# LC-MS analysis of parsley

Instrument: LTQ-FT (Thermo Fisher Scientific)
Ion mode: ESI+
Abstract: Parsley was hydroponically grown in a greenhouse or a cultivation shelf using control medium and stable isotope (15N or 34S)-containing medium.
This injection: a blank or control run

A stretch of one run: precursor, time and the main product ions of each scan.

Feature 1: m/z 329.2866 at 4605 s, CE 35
+ (0-8%):
176.972, 197.074, 239.252, 283.079, 287.832, 297.200
++ (8-33%):
174.958, 255.094
+++ (33-100%):
250.907, 252.845, 311.197

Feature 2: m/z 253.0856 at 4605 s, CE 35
+ (0-8%):
120.964, 122.953, 129.023, 149.080, 156.138, 157.014, 172.083, 177.922, 186.084, 195.988, 198.036, 201.026, 207.018, 235.207
++ (8-33%):
95.099, 152.912, 168.063, 226.261
+++ (33-100%):
150.998, 151.979, 237.203, 239.205

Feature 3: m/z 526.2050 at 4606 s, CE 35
++ (8-33%):
234.984, 340.183, 353.166, 383.327, 394.358, 398.712, 463.331, 480.188, 497.457, 515.575
+++ (33-100%):
198.911, 323.229, 341.347, 427.201, 438.214, 467.931, 469.417, 477.543, 491.377, 507.326, 508.406, 509.345

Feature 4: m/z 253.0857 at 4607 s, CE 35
+ (0-8%):
135.106, 149.035, 238.079
++ (8-33%):
107.140, 121.143, 128.980, 153.951, 159.141, 166.162, 177.174, 194.165, 198.142, 207.217, 212.001, 219.185, 220.248, 226.248
+++ (33-100%):
150.992, 152.022, 236.157, 237.211, 239.202

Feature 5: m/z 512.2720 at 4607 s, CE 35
++ (8-33%):
236.202, 267.072, 268.986, 279.240, 283.094, 322.274, 323.323, 400.067
+++ (33-100%):
250.197, 307.090, 314.205, 320.980, 420.049, 422.963, 437.243, 438.345, 451.492, 452.357, 463.262, 477.126, 494.322, 495.055

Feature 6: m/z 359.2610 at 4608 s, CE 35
+ (0-8%):
133.173, 265.287, 267.263, 299.289, 313.242, 315.252, 324.040
++ (8-33%):
247.246, 251.233, 323.361
+++ (33-100%):
341.310

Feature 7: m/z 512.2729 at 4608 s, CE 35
++ (8-33%):
166.881, 272.145, 295.006, 296.873, 326.244, 371.256, 393.379, 398.453, 414.140, 418.358, 426.999, 445.032, 452.329, 460.529, 467.367, 470.387, 475.881, 477.241
+++ (33-100%):
266.025, 493.462, 494.142, 495.088

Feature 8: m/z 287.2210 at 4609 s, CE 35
+ (0-8%):
121.059, 122.981, 124.872, 188.139, 215.227, 222.964, 239.018, 245.057, 251.269, 259.197, 260.100, 270.193
++ (8-33%):
149.080, 173.137, 177.173, 225.003, 231.120, 241.057, 273.206
+++ (33-100%):
174.940, 255.210, 269.080

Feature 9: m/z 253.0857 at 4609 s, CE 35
+ (0-8%):
81.046, 95.041, 103.020, 140.999, 153.021, 158.175, 166.151, 185.034, 211.236, 213.032
++ (8-33%):
124.083, 128.988, 167.897, 179.926, 212.186, 218.049, 226.267
+++ (33-100%):
151.018, 152.030, 235.968, 237.155, 239.043

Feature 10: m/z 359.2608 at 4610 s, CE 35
+ (0-8%):
245.182, 265.316, 271.048, 292.179, 323.178, 350.066
++ (8-33%):
251.101
+++ (33-100%):
341.159

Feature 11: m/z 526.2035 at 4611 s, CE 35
++ (8-33%):
275.205, 311.334, 327.105, 366.303, 380.206, 408.294, 411.240, 426.270, 437.299, 438.532, 454.270, 472.286, 479.957, 482.526, 491.002
+++ (33-100%):
237.228, 337.156, 467.572, 477.456, 507.495, 508.419, 509.256

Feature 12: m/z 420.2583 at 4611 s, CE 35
+ (0-8%):
231.294, 323.245, 329.717, 368.119, 369.190, 374.063, 385.331
++ (8-33%):
181.042, 187.193, 213.064, 293.324, 324.402, 345.194, 356.940, 361.750, 371.050, 375.304, 377.380, 378.869
+++ (33-100%):
384.667, 402.142, 403.169

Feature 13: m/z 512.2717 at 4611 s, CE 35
+ (0-8%):
318.986, 478.329
++ (8-33%):
251.192, 268.311, 296.266, 324.352, 364.236, 380.305, 390.969, 415.212, 423.421, 438.383, 452.293, 453.343, 454.510, 464.242, 465.157, 466.453, 476.505, 483.932, 495.327
+++ (33-100%):
494.170

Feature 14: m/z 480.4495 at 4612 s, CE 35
++ (8-33%):
179.125, 209.243, 211.192, 239.235, 248.120, 268.336, 309.362, 364.338, 367.446, 381.083, 391.155, 395.178, 420.307, 422.426, 433.516, 434.366, 436.213, 445.156, 456.831, 463.373, 465.110
+++ (33-100%):
462.298

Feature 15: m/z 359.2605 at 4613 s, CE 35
+ (0-8%):
265.204, 300.270
++ (8-33%):
251.250, 271.288, 322.933
+++ (33-100%):
341.269

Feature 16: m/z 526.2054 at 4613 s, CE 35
++ (8-33%):
228.903, 236.083, 279.238, 299.930, 311.293, 398.209, 405.397, 406.432, 407.413, 411.730, 420.369, 466.222, 467.141, 482.557, 498.081
+++ (33-100%):
321.213, 437.275, 480.337, 490.508, 507.501, 508.466, 509.320

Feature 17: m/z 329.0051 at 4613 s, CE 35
+ (0-8%):
98.930, 183.028, 255.176, 293.205, 296.848
++ (8-33%):
174.965, 176.930, 311.184
+++ (33-100%):
250.957, 252.927, 310.246

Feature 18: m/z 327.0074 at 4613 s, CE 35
+ (0-8%):
129.034, 143.074, 213.141, 227.135, 267.211, 269.200, 270.201, 281.167, 291.355
++ (8-33%):
175.018, 249.140
+++ (33-100%):
250.958, 309.173

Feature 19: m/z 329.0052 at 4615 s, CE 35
+ (0-8%):
98.969, 214.061, 255.024, 297.143
++ (8-33%):
174.912, 176.969, 311.128
+++ (33-100%):
250.904, 252.914, 310.224

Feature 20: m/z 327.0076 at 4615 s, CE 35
+ (0-8%):
98.897, 128.993, 142.832, 155.041, 213.194, 227.206, 270.148, 281.218, 291.149
++ (8-33%):
174.950, 249.236, 308.720
+++ (33-100%):
250.960, 309.368

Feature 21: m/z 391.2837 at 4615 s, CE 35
+ (0-8%):
123.006, 153.056, 261.317, 266.092, 277.916, 284.878, 303.221, 306.284, 315.895, 320.287, 330.910, 341.419, 351.162
++ (8-33%):
166.988, 167.897, 280.235, 334.318, 369.888, 375.263
+++ (33-100%):
149.047, 149.988, 374.374

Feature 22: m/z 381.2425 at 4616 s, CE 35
+ (0-8%):
223.073, 267.190, 323.079
++ (8-33%):
321.334
+++ (33-100%):
363.302

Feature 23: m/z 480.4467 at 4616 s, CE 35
++ (8-33%):
206.991, 292.927, 339.374, 357.297, 366.954, 369.825, 386.401, 390.355, 418.475, 420.327, 422.063, 436.262, 449.272, 453.990, 459.979
+++ (33-100%):
392.296, 409.442, 421.134, 434.228, 444.700, 462.352, 463.103

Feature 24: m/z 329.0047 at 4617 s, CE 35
+ (0-8%):
98.901, 255.135, 283.083, 297.069
++ (8-33%):
174.960, 176.923, 311.165
+++ (33-100%):
250.902, 252.888, 310.224

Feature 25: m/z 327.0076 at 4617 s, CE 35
+ (0-8%):
98.907, 128.962, 143.084, 213.155, 227.165, 249.195, 270.262, 281.197, 291.254
++ (8-33%):
174.923
+++ (33-100%):
250.925, 309.119

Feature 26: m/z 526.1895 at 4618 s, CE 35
++ (8-33%):
198.163, 296.358, 302.881, 380.173, 395.392, 426.964, 448.499, 453.434, 467.418
+++ (33-100%):
386.742, 410.953, 437.981, 465.004, 466.224, 472.832, 480.152, 481.671, 489.302, 498.259, 507.286, 508.389, 509.059

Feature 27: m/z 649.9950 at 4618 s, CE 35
++ (8-33%):
271.105, 296.906, 343.155, 345.337, 347.181, 375.446, 426.078, 433.343, 476.349, 477.326, 489.009, 491.125, 492.491, 504.788, 545.323, 589.647, 604.126, 621.443
+++ (33-100%):
254.176, 502.239, 533.041, 631.486

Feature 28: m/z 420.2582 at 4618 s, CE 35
++ (8-33%):
123.137, 138.990, 164.801, 168.910, 180.057, 197.207, 212.976, 277.302, 281.084, 319.945, 342.779, 356.928, 362.179, 371.001, 383.968, 389.059, 392.375
+++ (33-100%):
136.969, 368.938, 384.959, 402.258, 403.198

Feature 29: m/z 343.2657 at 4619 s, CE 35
+ (0-8%):
307.297
+++ (33-100%):
325.191

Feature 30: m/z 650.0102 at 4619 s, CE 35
++ (8-33%):
252.746, 372.170, 383.325, 387.054, 428.424, 445.016, 463.082, 529.558, 541.541, 564.384
+++ (33-100%):
381.341, 517.356, 519.414, 547.583, 561.422, 580.613, 589.435, 590.485, 591.459, 614.041, 631.281, 632.251

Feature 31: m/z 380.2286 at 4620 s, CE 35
+ (0-8%):
267.054, 293.153, 321.199, 323.053, 335.404, 345.273
+++ (33-100%):
363.198

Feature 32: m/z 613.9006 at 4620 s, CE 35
++ (8-33%):
237.240, 241.973, 250.841, 280.727, 286.266, 351.371, 361.083, 367.386, 369.151, 381.971, 441.352, 467.072, 483.241, 555.318, 570.343, 581.274, 585.478
+++ (33-100%):
289.240, 453.296, 567.578, 595.431, 596.491

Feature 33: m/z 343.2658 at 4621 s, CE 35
+ (0-8%):
307.238
+++ (33-100%):
325.219

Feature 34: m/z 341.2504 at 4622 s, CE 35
+ (0-8%):
135.082, 247.182, 305.333
+++ (33-100%):
323.164

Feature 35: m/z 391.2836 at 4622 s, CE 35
+ (0-8%):
141.129, 156.824, 193.047, 226.878, 251.218, 317.993, 332.402, 348.165, 356.373, 359.355
++ (8-33%):
166.981, 167.912, 235.179, 278.853, 279.999, 338.421, 343.232, 357.011, 375.127
+++ (33-100%):
149.048, 149.932, 374.213

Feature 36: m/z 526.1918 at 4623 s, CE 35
++ (8-33%):
263.998, 294.923, 297.119, 354.320, 375.735, 411.320, 422.210, 451.231, 453.369, 456.502, 458.823, 468.291, 479.403, 490.437, 507.390
+++ (33-100%):
437.410, 462.313, 465.134, 467.456, 484.828, 508.389, 509.150

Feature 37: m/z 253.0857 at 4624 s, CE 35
+ (0-8%):
151.856, 167.045, 175.009, 177.030, 179.097, 182.052, 195.006, 197.080, 217.175, 234.104
++ (8-33%):
128.955, 224.993, 235.191, 238.005
+++ (33-100%):
151.038

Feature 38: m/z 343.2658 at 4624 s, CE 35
+ (0-8%):
307.193
+++ (33-100%):
325.204

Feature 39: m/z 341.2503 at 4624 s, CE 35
+ (0-8%):
121.067, 135.024, 247.295, 305.245
+++ (33-100%):
323.252

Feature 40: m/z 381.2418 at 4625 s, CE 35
+ (0-8%):
209.165, 293.173, 323.120, 335.282
+++ (33-100%):
363.352

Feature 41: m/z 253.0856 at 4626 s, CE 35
+ (0-8%):
108.872, 123.013, 169.017, 179.154, 193.158, 195.033, 197.158, 217.225
++ (8-33%):
129.043, 225.080, 235.188, 238.151
+++ (33-100%):
150.947

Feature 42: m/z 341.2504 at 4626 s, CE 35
+ (0-8%):
135.008, 247.266, 305.250
+++ (33-100%):
323.257

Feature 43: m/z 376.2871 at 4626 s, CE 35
+ (0-8%):
157.023
++ (8-33%):
123.157, 160.875, 165.212, 166.942, 168.112, 183.232, 199.000, 220.173, 227.091, 273.289, 285.036, 301.174, 309.101, 323.280, 327.093, 331.395, 332.394, 341.319
+++ (33-100%):
255.252, 358.279, 359.202

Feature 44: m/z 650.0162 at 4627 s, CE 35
++ (8-33%):
211.209, 253.129, 272.074, 304.938, 327.036, 353.277, 433.224, 457.036, 531.237, 561.456, 566.565, 574.453, 592.644, 648.492
+++ (33-100%):
473.398, 491.367, 529.703, 575.319, 589.401, 613.726, 631.221, 632.257

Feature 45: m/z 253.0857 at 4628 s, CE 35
+ (0-8%):
108.930, 122.956, 128.968, 152.044, 155.143, 167.079, 174.967, 176.842, 179.104, 195.219, 211.134
++ (8-33%):
197.004, 217.179, 225.134, 235.113, 238.069
+++ (33-100%):
150.986

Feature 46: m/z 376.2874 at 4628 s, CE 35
+ (0-8%):
156.986, 166.862, 207.175, 216.253, 242.296, 246.292, 254.717, 268.138, 268.876, 276.935, 327.018, 340.032, 345.044, 367.808
++ (8-33%):
122.146, 192.814, 212.785, 288.139, 295.171, 359.173
+++ (33-100%):
341.134, 358.424

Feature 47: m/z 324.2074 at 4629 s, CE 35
+ (0-8%):
212.155
+++ (33-100%):
268.106

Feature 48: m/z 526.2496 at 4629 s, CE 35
++ (8-33%):
237.061, 253.163, 329.916, 343.403, 380.417, 381.345, 398.899, 408.360, 412.423, 438.203
+++ (33-100%):
254.063, 317.377, 361.180, 406.471, 417.104, 466.357, 468.239, 480.990, 489.391, 490.329, 508.027, 509.204

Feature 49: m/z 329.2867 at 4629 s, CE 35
+ (0-8%):
176.950
++ (8-33%):
174.946, 311.236
+++ (33-100%):
250.900, 252.901

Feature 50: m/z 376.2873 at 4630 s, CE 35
+ (0-8%):
114.854, 165.036, 276.266, 313.141, 331.167, 366.673
++ (8-33%):
126.998, 141.120, 143.096, 169.067, 223.931, 232.260, 327.358, 332.345, 333.750, 334.394, 340.907, 344.875, 348.147
+++ (33-100%):
255.261, 358.319, 359.199

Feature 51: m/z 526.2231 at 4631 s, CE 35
++ (8-33%):
210.096, 309.256, 310.200, 339.264, 391.267, 423.860, 491.463, 509.276, 509.896
+++ (33-100%):
253.210, 274.253, 296.304, 327.275, 330.385, 338.073, 422.175, 463.043, 465.361, 466.218, 484.416, 507.712, 508.428

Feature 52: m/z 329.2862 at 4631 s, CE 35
+ (0-8%):
98.909, 255.153
++ (8-33%):
174.984, 176.943, 311.163
+++ (33-100%):
250.945, 252.983

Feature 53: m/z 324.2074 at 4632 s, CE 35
+ (0-8%):
212.087
+++ (33-100%):
268.122

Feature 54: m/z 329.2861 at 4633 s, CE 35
+ (0-8%):
98.878, 255.164
++ (8-33%):
174.980, 176.982, 311.381
+++ (33-100%):
250.957, 252.883

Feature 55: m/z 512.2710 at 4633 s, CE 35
++ (8-33%):
298.099, 319.272, 323.113, 365.266, 368.212, 368.931, 380.326, 395.033, 407.444, 423.827, 438.733, 452.468, 467.040, 469.277, 476.191, 477.043, 479.067, 481.048, 495.051
+++ (33-100%):
340.262, 352.381, 494.223

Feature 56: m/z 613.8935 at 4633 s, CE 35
++ (8-33%):
186.229, 277.838, 351.062, 367.190, 434.157, 467.258, 497.437, 511.046, 554.890, 559.022, 578.478, 581.571
+++ (33-100%):
293.288, 294.768, 412.428, 441.299, 539.113, 553.187, 567.355, 577.540, 595.300, 596.170

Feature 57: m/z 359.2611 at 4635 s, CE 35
+ (0-8%):
149.141, 241.293, 271.123, 285.286, 342.280, 349.682
++ (8-33%):
251.145, 323.270
+++ (33-100%):
341.255

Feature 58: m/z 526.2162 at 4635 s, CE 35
+ (0-8%):
207.167, 223.252, 354.299, 445.233, 454.193, 455.784, 481.289
++ (8-33%):
280.109, 291.990, 347.299, 377.072, 382.377, 398.483, 449.422, 450.712, 465.300, 466.352, 468.336, 479.695, 509.323, 510.453
+++ (33-100%):
508.235

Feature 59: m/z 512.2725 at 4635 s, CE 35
+ (0-8%):
347.795, 463.488
++ (8-33%):
251.211, 253.226, 283.350, 322.194, 326.988, 349.086, 361.351, 366.378, 412.234, 427.842, 430.940, 438.102, 445.374, 452.383, 453.138, 459.468, 466.161, 476.991
+++ (33-100%):
494.164, 495.228

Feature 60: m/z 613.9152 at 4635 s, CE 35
++ (8-33%):
253.063, 323.214, 335.276, 369.434, 383.005, 423.448, 433.343, 454.156, 483.444, 490.297, 553.166, 555.724, 567.266, 577.459, 581.536
+++ (33-100%):
351.203, 365.191, 425.257, 427.164, 590.825, 595.185, 596.336

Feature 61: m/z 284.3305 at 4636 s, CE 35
+ (0-8%):
95.965, 99.099, 101.927, 110.063, 136.120, 137.089, 146.068, 159.083, 189.059, 223.148, 242.997, 267.167
++ (8-33%):
95.103, 125.023, 178.071, 212.062, 224.073, 228.244, 248.245, 256.281, 268.150
+++ (33-100%):
266.189

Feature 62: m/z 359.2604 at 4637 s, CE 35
+ (0-8%):
211.185, 342.177
++ (8-33%):
251.265, 323.258
+++ (33-100%):
341.272

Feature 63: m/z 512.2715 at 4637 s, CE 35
++ (8-33%):
168.022, 171.161, 281.057, 288.305, 297.052, 313.294, 322.325, 323.401, 334.731, 354.662, 376.287, 380.686, 382.260, 438.388, 449.304, 453.416, 480.366, 491.395, 492.270
+++ (33-100%):
347.272, 494.102, 495.206
